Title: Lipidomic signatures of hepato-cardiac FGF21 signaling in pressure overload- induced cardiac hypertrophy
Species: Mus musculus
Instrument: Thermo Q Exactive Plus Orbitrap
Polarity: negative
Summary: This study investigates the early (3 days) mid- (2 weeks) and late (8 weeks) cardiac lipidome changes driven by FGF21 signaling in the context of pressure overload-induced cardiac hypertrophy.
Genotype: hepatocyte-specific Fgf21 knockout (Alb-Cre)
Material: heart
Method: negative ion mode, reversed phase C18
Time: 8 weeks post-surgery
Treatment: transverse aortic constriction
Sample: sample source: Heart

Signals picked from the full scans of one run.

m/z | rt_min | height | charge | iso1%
172.0967 | 0.10 | 1.9e5 | - | -
218.8772 | 0.12 | 1.6e5 | - | -
220.8768 | 0.17 | 2.6e5 | - | -
176.8583 | 0.28 | 7.6e4 | - | -
202.8571 | 0.32 | 1.5e5 | - | -
244.9036 | 0.36 | 7.6e4 | - | -
159.8837 | 0.37 | 3.4e5 | - | -
184.8887 | 0.41 | 3.9e5 | - | -
210.8478 | 0.41 | 7.4e4 | - | -
218.8772 | 0.46 | 1.4e5 | - | -
190.8583 | 0.51 | 1.5e5 | - | -
192.8554 | 0.51 | 1.0e5 | - | -
218.8243 | 0.52 | 3.4e5 | - | -
152.8853 | 0.52 | 3.2e5 | - | -
210.8455 | 0.52 | 2.5e5 | - | -
151.8884 | 0.52 | 1.2e5 | - | -
238.9317 | 0.56 | 1.9e5 | - | -
192.9279 | 0.56 | 1.3e5 | - | -
859.5884 | 0.56 | 1.1e5 | - | -
198.9409 | 0.59 | 4.1e5 | - | -
206.9417 | 0.59 | 3.0e5 | - | -
226.9654 | 0.59 | 2.7e5 | - | -
200.9392 | 0.59 | 2.7e5 | - | -
203.9401 | 0.59 | 2.2e5 | - | -
221.8782 | 0.62 | 2.3e5 | - | -
218.8772 | 0.62 | 2.2e5 | - | -
184.8629 | 0.62 | 2.0e5 | - | -
218.9767 | 0.62 | 1.8e5 | - | -
187.0965 | 0.62 | 1.5e5 | - | -
228.8533 | 0.62 | 1.3e5 | - | -
173.0808 | 0.62 | 1.2e5 | - | -
214.8586 | 0.62 | 7.1e4 | - | -
159.9744 | 0.66 | 4.2e5 | - | -
163.8865 | 0.66 | 3.6e5 | - | -
216.8790 | 0.66 | 3.5e5 | - | -
223.1083 | 0.66 | 3.3e5 | - | -
160.9343 | 0.66 | 3.2e5 | - | -
356.9148 | 0.66 | 2.9e5 | - | -
160.8850 | 0.66 | 2.5e5 | - | -
156.9798 | 0.66 | 2.1e5 | - | -
175.9676 | 0.66 | 1.7e5 | - | -
236.9299 | 0.66 | 1.7e5 | - | -
176.8582 | 0.66 | 1.4e5 | - | -
230.9312 | 0.66 | 1.1e5 | - | -
174.8869 | 0.66 | 1.1e5 | - | -
233.9303 | 0.66 | 1.1e5 | - | -
346.0563 | 0.66 | 9.9e4 | - | -
173.0294 | 0.66 | 9.6e4 | - | -
201.1124 | 0.66 | 9.3e4 | - | -
180.8894 | 0.66 | 8.6e4 | - | -
159.9379 | 0.66 | 7.8e4 | - | -
243.9528 | 0.66 | 6.6e4 | - | -
229.1440 | 0.66 | 6.4e4 | - | -
289.9494 | 0.69 | 4.1e5 | 1 | 24
307.9075 | 0.69 | 3.1e5 | - | -
314.8691 | 0.69 | 9.9e4 | - | -
234.9291 | 0.69 | 9.2e4 | - | -
306.9097 | 0.69 | 7.6e4 | - | -
263.9174 | 0.69 | 7.3e4 | - | -
447.0279 | 0.69 | 6.5e4 | - | -
167.1066 | 0.69 | 6.3e4 | - | -
192.9579 | 0.71 | 2.1e5 | - | -
209.9483 | 0.71 | 1.4e5 | - | -
247.8237 | 0.71 | 1.1e5 | - | -
243.1599 | 0.71 | 8.5e4 | - | -
256.9063 | 0.71 | 7.5e4 | - | -
333.8566 | 0.73 | 3.6e5 | - | -
330.8575 | 0.73 | 3.0e5 | 1 | 13
244.9038 | 0.73 | 1.2e5 | - | -
341.8881 | 0.73 | 9.3e4 | - | -
223.1698 | 0.73 | 7.6e4 | - | -
471.0560 | 0.75 | 3.0e5 | - | -
202.8564 | 0.75 | 2.3e5 | - | -
298.8673 | 0.75 | 8.6e4 | - | -
245.0040 | 0.75 | 6.8e4 | - | -
387.2873 | 0.76 | 3.0e5 | - | -
309.1656 | 0.76 | 1.3e5 | - | -
177.9075 | 0.76 | 7.3e4 | - | -
436.3071 | 0.76 | 7.2e4 | - | -
203.8774 | 0.76 | 6.6e4 | - | -
176.8583 | 0.79 | 1.4e5 | - | -
243.1963 | 0.79 | 8.8e4 | - | -
666.0605 | 0.79 | 7.4e4 | - | -
309.1748 | 0.81 | 1.6e5 | - | -
311.1639 | 0.82 | 3.5e5 | 1 | 18
225.1854 | 0.82 | 1.5e5 | - | -
194.0813 | 0.82 | 1.4e5 | - | -
279.1637 | 0.82 | 1.0e5 | - | -
555.2732 | 0.82 | 8.6e4 | - | -
335.8566 | 0.83 | 2.8e5 | - | -
338.8580 | 0.83 | 2.3e5 | 1 | 13
192.8554 | 0.83 | 9.9e4 | - | -
195.8543 | 0.83 | 6.4e4 | - | -
353.2009 | 0.84 | 2.0e5 | - | -
269.2125 | 0.84 | 1.4e5 | - | -
339.7882 | 0.84 | 6.0e4 | - | -
586.3158 | 0.85 | 2.5e5 | 1 | 26
251.2016 | 0.85 | 2.1e5 | - | -
337.8560 | 0.85 | 7.0e4 | - | -
160.9171 | 0.85 | 6.3e4 | - | -
248.8256 | 0.86 | 4.2e5 | - | -
334.8556 | 0.86 | 3.8e5 | - | -
245.8242 | 0.86 | 3.8e5 | - | -
397.2269 | 0.86 | 2.0e5 | - | -
171.8842 | 0.86 | 1.6e5 | - | -
176.8583 | 0.86 | 1.3e5 | - | -
197.8513 | 0.86 | 1.1e5 | - | -
447.1615 | 0.86 | 7.8e4 | - | -
582.2846 | 0.86 | 6.5e4 | - | -
168.8351 | 0.86 | 6.4e4 | - | -
295.2281 | 0.87 | 3.9e5 | 1 | 19
216.8531 | 0.87 | 2.6e5 | - | -
484.3283 | 0.87 | 1.7e5 | - | -
441.2533 | 0.87 | 1.7e5 | - | -
190.8583 | 0.87 | 1.4e5 | - | -
301.2176 | 0.87 | 1.3e5 | - | -
485.2795 | 0.87 | 1.2e5 | - | -
529.3055 | 0.87 | 1.1e5 | - | -
349.8171 | 0.87 | 7.8e4 | - | -
562.3155 | 0.88 | 1.4e5 | - | -
386.2377 | 0.88 | 1.3e5 | - | -
341.8879 | 0.88 | 6.2e4 | - | -
293.1796 | 0.90 | 2.7e5 | - | -
345.2440 | 0.90 | 1.1e5 | - | -
277.2174 | 0.90 | 9.2e4 | - | -
233.1543 | 0.92 | 3.4e5 | 1 | 13
552.3103 | 0.92 | 2.7e5 | - | -
483.3118 | 0.92 | 1.6e5 | - | -
726.3100 | 0.92 | 1.5e5 | - | -
760.2616 | 0.92 | 8.3e4 | - | -
576.2432 | 0.92 | 6.1e4 | - | -
611.1908 | 0.94 | 1.2e5 | - | -
512.2997 | 0.94 | 1.1e5 | - | -
610.1937 | 0.94 | 1.1e5 | - | -
327.2335 | 0.96 | 2.7e5 | - | -
859.5882 | 0.96 | 2.0e5 | 1 | 57
460.3284 | 0.96 | 9.6e4 | - | -
528.3097 | 0.96 | 9.6e4 | - | -
271.2281 | 0.98 | 2.2e5 | - | -
253.2172 | 0.99 | 1.9e5 | 1 | 15
713.2605 | 0.99 | 8.8e4 | - | -
556.3258 | 0.99 | 7.0e4 | - | -
581.3214 | 0.99 | 6.5e4 | - | -
362.2378 | 1.00 | 6.6e4 | - | -
337.2061 | 1.00 | 6.2e4 | - | -
161.8928 | 1.01 | 3.6e5 | - | -
303.2333 | 1.01 | 2.0e5 | - | -
712.2619 | 1.01 | 7.7e4 | - | -
297.2437 | 1.02 | 2.7e5 | 1 | 25
422.3284 | 1.02 | 1.7e5 | 1 | 22
183.9162 | 1.02 | 1.5e5 | - | -
486.3441 | 1.02 | 1.3e5 | - | -
554.3019 | 1.02 | 7.8e4 | - | -
1083.6640 | 1.02 | 6.9e4 | 1 | 49
504.3006 | 1.02 | 5.9e4 | - | -
504.3100 | 1.04 | 3.4e5 | 1 | 22
514.3201 | 1.04 | 2.8e5 | 1 | 24
526.2943 | 1.04 | 2.3e5 | 1 | 28
678.3092 | 1.04 | 1.4e5 | 1 | 39
388.2533 | 1.04 | 8.9e4 | - | -
488.3045 | 1.05 | 2.7e5 | 1 | 26
468.3332 | 1.05 | 1.6e5 | - | -
329.2492 | 1.05 | 7.3e4 | - | -
188.0918 | 1.05 | 6.9e4 | - | -
526.3154 | 1.07 | 2.8e5 | 1 | 24
245.8946 | 1.07 | 2.5e5 | - | -
156.8970 | 1.07 | 6.1e4 | - | -
161.8844 | 1.08 | 3.7e5 | - | -
536.2997 | 1.08 | 2.9e5 | 1 | 22
485.3276 | 1.08 | 2.3e5 | 1 | 38
244.8291 | 1.08 | 6.0e4 | - | -
217.8776 | 1.09 | 2.2e5 | - | -
250.1448 | 1.09 | 1.3e5 | - | -
198.9034 | 1.11 | 2.1e5 | - | -
178.8577 | 1.11 | 1.6e5 | - | -
227.9065 | 1.11 | 1.3e5 | - | -
552.3311 | 1.12 | 8.6e4 | - | -
249.1495 | 1.14 | 9.5e4 | - | -
680.3786 | 1.14 | 8.0e4 | - | -
502.2945 | 1.14 | 6.8e4 | - | -
465.2735 | 1.15 | 4.2e5 | - | -
540.3224 | 1.15 | 2.3e5 | - | -
564.2038 | 1.15 | 2.1e5 | 1 | 22
959.6116 | 1.15 | 2.1e5 | 1 | 39
567.2014 | 1.15 | 1.9e5 | - | -
613.2066 | 1.15 | 1.3e5 | - | -
532.2656 | 1.15 | 7.2e4 | - | -
612.2090 | 1.16 | 1.0e5 | - | -
455.0143 | 1.16 | 7.1e4 | - | -
176.8582 | 1.16 | 5.9e4 | - | -
460.2840 | 1.21 | 1.4e5 | - | -
624.3522 | 1.21 | 1.4e5 | 1 | 32
480.2991 | 1.23 | 3.4e5 | 1 | 28
689.2595 | 1.23 | 3.1e5 | 1 | 37
688.2616 | 1.23 | 2.9e5 | - | -
530.3024 | 1.23 | 2.7e5 | 1 | 31
557.3213 | 1.23 | 2.6e5 | - | -
608.3187 | 1.23 | 1.6e5 | - | -
321.2203 | 1.23 | 1.4e5 | - | -
839.6198 | 1.23 | 1.3e5 | 1 | 68
